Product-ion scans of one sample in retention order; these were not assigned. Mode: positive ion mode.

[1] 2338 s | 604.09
  596.44, 6
  585.55, 6
  578.45, 5
  559.45, 5
  558.55, 6
  557.50, 14
  545.36, 5
  543.55, 5
  537.41, 7
  536.43, 20
  535.48, 100
  412.38, 4
  400.26, 5
  349.25, 7
  348.25, 7
  347.31, 19
  335.35, 13
  325.40, 10
  313.29, 15
  291.31, 8
  277.13, 4
  267.18, 5

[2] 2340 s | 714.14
  696.56, 6
  695.61, 11
  694.69, 4
  690.04, 6
  689.59, 7
  655.62, 7
  647.69, 6
  578.53, 6
  577.58, 20
  434.32, 28
  433.59, 5
  433.34, 100

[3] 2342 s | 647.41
  601.40, 4
  579.48, 11
  578.78, 4
  578.49, 40
  577.79, 10
  577.54, 100

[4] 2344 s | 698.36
  631.49, 3
  529.24, 3
  528.25, 5
  361.42, 29
  360.66, 10
  360.39, 100

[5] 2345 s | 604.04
  598.05, 5
  596.26, 8
  585.50, 6
  559.42, 6
  558.52, 13
  557.44, 14
  549.16, 6
  545.39, 6
  537.31, 8
  536.49, 37
  535.82, 7
  535.47, 100
  515.43, 6
  349.28, 6
  347.34, 12
  335.31, 24
  333.20, 9
  327.06, 6
  313.34, 14
  291.31, 9
  273.26, 5
  267.27, 6

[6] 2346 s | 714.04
  697.67, 4
  696.50, 6
  695.65, 12
  694.73, 5
  690.58, 4
  690.06, 7
  689.51, 8
  669.59, 4
  655.63, 9
  647.64, 10
  578.51, 7
  577.52, 23
  527.36, 5
  526.35, 3
  434.61, 3
  434.34, 25
  433.36, 100

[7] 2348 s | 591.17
  589.44, 61
  573.38, 24
  571.39, 25
  570.02, 29
  554.81, 27
  546.41, 35
  545.36, 55
  544.50, 30
  543.40, 32
  521.40, 53
  422.22, 100
  421.25, 40
  420.21, 30
  349.29, 33
  335.28, 32
  333.14, 31
  327.40, 34
  326.02, 23
  321.27, 40
  310.38, 58
  309.42, 53
  299.29, 26

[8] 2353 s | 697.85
  688.55, 3
  529.32, 7
  527.31, 7
  361.64, 4
  361.37, 25
  360.64, 13
  360.38, 100

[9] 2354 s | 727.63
  712.24, 9
  711.61, 12
  710.58, 11
  709.96, 23
  708.64, 17
  690.60, 11
  689.47, 10
  660.58, 9
  659.28, 25
  650.47, 8
  628.51, 9
  592.59, 23
  591.54, 70
  577.54, 15
  523.25, 12
  522.31, 16
  521.31, 18
  483.33, 10
  389.35, 27
  388.40, 100
  361.34, 12
  360.39, 54

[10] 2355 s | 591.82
  589.41, 100
  575.56, 25
  572.57, 21
  571.56, 21
  570.20, 36
  547.49, 25
  546.32, 23
  545.38, 82
  543.31, 28
  521.41, 27
  503.27, 20
  423.25, 21
  422.29, 87
  349.31, 47
  335.34, 40
  327.47, 40
  321.34, 81
  313.35, 39
  310.34, 30
  309.35, 59
  299.31, 51
  253.32, 20

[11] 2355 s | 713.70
  711.52, 8
  696.47, 14
  695.57, 26
  694.65, 11
  693.47, 18
  690.03, 8
  689.61, 10
  677.66, 5
  655.48, 6
  647.61, 6
  577.53, 15
  539.42, 14
  538.38, 8
  537.41, 31
  528.38, 9
  527.42, 18
  526.39, 18
  525.44, 46
  473.31, 6
  434.36, 32
  433.66, 10
  433.37, 100

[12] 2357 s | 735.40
  735.59, 19
  733.57, 20
  720.51, 14
  717.43, 16
  715.53, 17
  699.61, 16
  698.99, 13
  690.24, 12
  689.48, 29
  679.37, 14
  671.07, 11
  660.52, 16
  651.05, 11
  561.40, 11
  559.64, 11
  505.45, 14
  480.35, 27
  478.44, 38
  474.42, 28
  457.49, 17
  456.44, 100
  454.42, 29

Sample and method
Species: Actinobacteria
Instrument: amaZon ETD
Preparation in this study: 1 L cultures in IPS-2 medium extracted with EtOAc or BuOH; 100 ug analysed by LC-MS/MS on amaZon ETD ion trap.
Sample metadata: medium: IPS-2; method: amaZon ETD ion trap; strain: CNQ796; extract: butanol
Dataset: actinomycete CNQ796, CNQ027, CNP993, CNP994, CNT335, CNX449, CNX657 extracts
